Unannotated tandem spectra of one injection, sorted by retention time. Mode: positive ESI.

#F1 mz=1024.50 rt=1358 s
peak_mz: [1000.6774,1002.1734,1001.7037,1021.6484,1002.6866,1006.6320,1014.1673,1010.1599,1020.1898,1004.6660]
relInt: [100,70,49,47,47,46,42,37,37,37]

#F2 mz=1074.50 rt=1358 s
peak_mz: [1067.6884,1072.6583,1068.2412,1056.5771,1065.1642,309.2861,1057.8169,1058.7725,1054.2006,1051.7444]
relInt: [100,45,38,35,30,27,25,25,25,25]

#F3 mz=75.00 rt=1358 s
peak_mz: [59.0478,60.0427,69.0427,72.0792,70.0635,53.0375,61.0386,51.0233,65.0386,53.0017]
relInt: [100,86,63,28,23,18,16,15,13,12]

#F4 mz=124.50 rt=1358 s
peak_mz: [122.0959,65.0388,91.0546,77.0388,109.0112,93.0603,59.0495,108.0798,73.0648,79.0543]
relInt: [100,94,71,65,64,63,61,59,55,55]

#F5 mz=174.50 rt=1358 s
peak_mz: [158.1550,135.1161,69.0692,102.0904,93.0681,153.1258,81.0693,133.1016,55.0538,107.0837]
relInt: [100,35,26,21,20,18,18,16,16,16]

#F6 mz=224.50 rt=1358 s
peak_mz: [189.1625,207.1747,133.1008,95.0858,81.0703,67.0545,93.0700,205.1601,147.1157,119.0851]
relInt: [100,97,54,49,48,46,36,36,36,35]

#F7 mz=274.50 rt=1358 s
peak_mz: [149.0211,95.0840,81.0684,263.2351,67.0532,245.2240,270.2759,69.0688,109.0994,57.0689]
relInt: [100,51,47,43,37,36,31,25,25,24]

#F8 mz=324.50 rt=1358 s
peak_mz: [281.2505,282.2547,263.2385,245.2257,95.0864,312.3653,81.0702,71.0858,155.1435,57.0698]
relInt: [100,42,41,41,29,25,21,20,19,19]

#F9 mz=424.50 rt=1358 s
peak_mz: [415.3488,403.3544,413.3389,405.3645,416.3513,389.3386,404.3589,401.3400,414.3421,341.3036]
relInt: [100,80,77,36,31,31,31,25,25,22]

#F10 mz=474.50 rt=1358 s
peak_mz: [415.3539,433.3663,469.3866,416.3589,434.3703,431.3540,291.2305,457.3655,465.3683,413.3411]
relInt: [100,79,41,40,36,29,25,24,21,21]

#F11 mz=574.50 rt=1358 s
peak_mz: [557.4506,563.4257,281.2458,561.4095,558.4541,521.4185,559.3738,317.2671,279.2305,564.4304]
relInt: [100,89,87,87,62,54,44,43,41,41]

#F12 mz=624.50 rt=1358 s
peak_mz: [613.4303,279.2312,615.4524,605.4251,607.4475,614.4311,603.4236,591.4592,609.4722,573.4509]
relInt: [100,61,58,53,43,41,39,39,37,34]

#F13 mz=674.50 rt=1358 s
peak_mz: [663.4500,664.4528,607.3859,651.4569,551.3251,495.2621,665.4520,608.3909,652.4597,552.3276]
relInt: [100,50,47,35,33,29,25,21,19,16]

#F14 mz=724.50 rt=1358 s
peak_mz: [701.4092,663.4500,184.0724,701.5606,664.4570,702.4051,702.5510,703.4273,708.5098,698.5573]
relInt: [100,92,70,69,56,50,37,35,31,31]

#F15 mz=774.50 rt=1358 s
peak_mz: [758.5714,184.0740,759.5781,754.5258,756.5397,760.5714,755.5219,757.5405,761.5764,771.5381]
relInt: [100,61,54,36,29,28,19,15,12,10]

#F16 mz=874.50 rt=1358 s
peak_mz: [868.5989,855.5748,856.5837,857.5258,869.6042,857.6007,856.4641,861.5622,859.5740,870.5302]
relInt: [100,84,58,51,50,41,40,37,34,31]

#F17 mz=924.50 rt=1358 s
peak_mz: [912.6060,901.5313,913.6254,309.2777,914.1353,921.6283,911.5558,919.6205,914.6303,906.1313]
relInt: [100,59,52,45,42,28,27,27,24,24]

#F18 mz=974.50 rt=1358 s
peak_mz: [958.6556,956.6449,957.6671,958.1783,966.6624,961.5672,955.6534,953.7318,967.6469,309.2830]
relInt: [100,91,88,61,58,54,44,44,42,42]

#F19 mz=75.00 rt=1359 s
peak_mz: [60.0439,59.0491,69.0437,53.0380,70.0650,61.0420,53.0015,72.0798,65.0387,55.0533]
relInt: [100,88,38,29,21,20,19,18,14,13]

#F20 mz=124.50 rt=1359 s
peak_mz: [122.0941,65.0370,77.0376,59.0473,109.0093,93.0542,72.0798,91.0522,108.0793,67.0528]
relInt: [100,96,79,77,75,73,72,71,70,55]

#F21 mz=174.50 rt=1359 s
peak_mz: [158.1546,135.1165,69.0690,153.1275,55.0531,93.0678,149.0236,81.0686,102.0892,67.0538]
relInt: [100,54,37,35,27,23,23,21,21,21]

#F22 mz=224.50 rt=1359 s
peak_mz: [189.1628,207.1729,133.1008,67.0548,81.0704,95.0846,119.0850,147.1156,93.0695,69.0696]
relInt: [100,83,46,44,41,40,39,31,30,29]

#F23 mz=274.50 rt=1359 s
peak_mz: [149.0220,95.0847,81.0694,263.2367,67.0535,245.2256,270.2808,109.1001,57.0693,69.0693]
relInt: [100,55,52,51,39,38,35,24,24,23]

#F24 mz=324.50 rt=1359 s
peak_mz: [281.2458,282.2482,263.2336,245.2258,95.0848,299.2540,312.3580,81.0694,57.0699,313.2728]
relInt: [100,49,46,32,22,21,21,21,18,18]

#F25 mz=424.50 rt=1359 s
peak_mz: [415.3505,413.3409,403.3552,405.3678,389.3405,414.3457,416.3545,404.3611,387.3260,407.3420]
relInt: [100,83,79,37,34,27,25,24,23,21]

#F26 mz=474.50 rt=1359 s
peak_mz: [415.3521,433.3642,469.3856,416.3565,431.3496,434.3682,449.3615,413.3383,457.3640,459.3783]
relInt: [100,81,39,37,35,34,28,27,24,21]

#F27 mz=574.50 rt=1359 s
peak_mz: [557.4505,281.2460,563.4258,558.4554,561.4104,521.4197,317.2661,279.2314,559.4634,564.4294]
relInt: [100,71,61,56,53,43,37,33,28,26]

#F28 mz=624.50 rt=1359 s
peak_mz: [613.4252,279.2305,615.4537,605.4226,614.4294,603.4163,573.4481,609.4659,575.4632,604.4445]
relInt: [100,70,58,53,50,49,42,42,39,38]

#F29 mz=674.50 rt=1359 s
peak_mz: [663.4521,664.4584,607.3915,651.4609,551.3315,495.2666,665.4524,608.3989,652.4614,552.3324]
relInt: [100,52,39,32,32,28,24,19,18,17]

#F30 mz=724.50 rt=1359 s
peak_mz: [701.4072,663.4512,701.5601,184.0718,705.4833,702.4095,664.4569,702.5435,708.5063,721.5204]
relInt: [100,94,75,70,48,46,38,35,34,32]

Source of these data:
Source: Homo sapiens
Instrument: TripleTOF 5600+
Study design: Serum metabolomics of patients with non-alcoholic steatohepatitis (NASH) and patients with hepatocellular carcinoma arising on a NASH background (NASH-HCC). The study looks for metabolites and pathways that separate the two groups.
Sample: material: serum; clinical group: NASH with hepatocellular carcinoma; method: SWATH positive mode
Study: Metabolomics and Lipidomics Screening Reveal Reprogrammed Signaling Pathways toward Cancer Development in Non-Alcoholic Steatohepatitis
